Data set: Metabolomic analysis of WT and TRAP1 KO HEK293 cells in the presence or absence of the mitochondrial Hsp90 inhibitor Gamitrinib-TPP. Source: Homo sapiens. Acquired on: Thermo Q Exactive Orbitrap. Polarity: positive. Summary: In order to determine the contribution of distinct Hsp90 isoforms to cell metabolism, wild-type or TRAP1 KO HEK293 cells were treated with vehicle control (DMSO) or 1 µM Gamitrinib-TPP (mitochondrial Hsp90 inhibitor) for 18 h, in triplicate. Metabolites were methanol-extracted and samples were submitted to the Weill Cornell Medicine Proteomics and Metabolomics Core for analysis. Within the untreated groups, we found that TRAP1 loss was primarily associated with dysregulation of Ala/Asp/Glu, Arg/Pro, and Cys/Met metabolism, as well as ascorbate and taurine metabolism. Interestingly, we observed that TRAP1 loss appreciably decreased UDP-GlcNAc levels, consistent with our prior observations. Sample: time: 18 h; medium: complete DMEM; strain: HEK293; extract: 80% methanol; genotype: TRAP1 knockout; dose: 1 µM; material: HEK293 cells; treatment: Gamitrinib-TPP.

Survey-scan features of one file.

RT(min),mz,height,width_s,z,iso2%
14.11,205.155,7.0e4,22,-,-
14.11,799.152,1.5e4,9,-,-
14.14,821.134,1.5e4,7,-,-
14.16,509.155,2.2e4,13,-,-
14.18,187.000,1.6e5,17,-,-
14.18,140.995,2.1e4,17,-,-
14.18,228.027,2.0e4,13,-,-
14.20,304.025,4.0e4,16,-,-
14.20,246.938,2.9e4,20,-,-
14.22,208.982,1.3e5,17,-,-
14.22,328.941,7.8e4,21,-,-
14.22,204.027,5.5e4,18,-,-
14.22,416.957,2.5e4,13,-,-
14.22,323.091,2.5e4,14,-,-
14.22,252.946,2.4e4,21,-,-
14.22,448.900,2.1e4,17,-,-
14.24,230.964,1.5e5,20,-,-
14.24,350.923,4.4e4,18,-,-
14.24,366.926,3.6e4,17,-,-
14.24,271.990,3.4e4,21,-,-
14.24,370.897,1.7e4,17,-,-
14.27,258.110,1.8e5,9,-,-
14.27,334.035,6.4e4,16,-,-
14.27,238.038,6.2e4,16,-,-
14.27,286.959,2.2e4,20,-,-
14.27,464.129,2.1e4,13,-,-
14.27,388.907,2.1e4,17,-,-
14.27,344.944,1.8e4,17,-,-
14.29,442.147,5.8e4,17,1,-
14.29,468.874,2.2e4,17,-,-
14.31,535.055,1.9e4,10,-,-
14.31,159.076,1.5e4,46,-,-
14.33,590.089,5.2e4,16,-,-
14.35,287.087,3.1e4,16,-,-
14.35,467.997,3.1e4,20,-,-
14.35,484.832,2.8e4,58,-,-
14.35,299.085,2.4e4,14,-,-
14.35,538.167,1.8e4,16,-,-
14.35,157.080,1.6e4,197,-,-
14.35,322.124,1.5e4,10,-,-
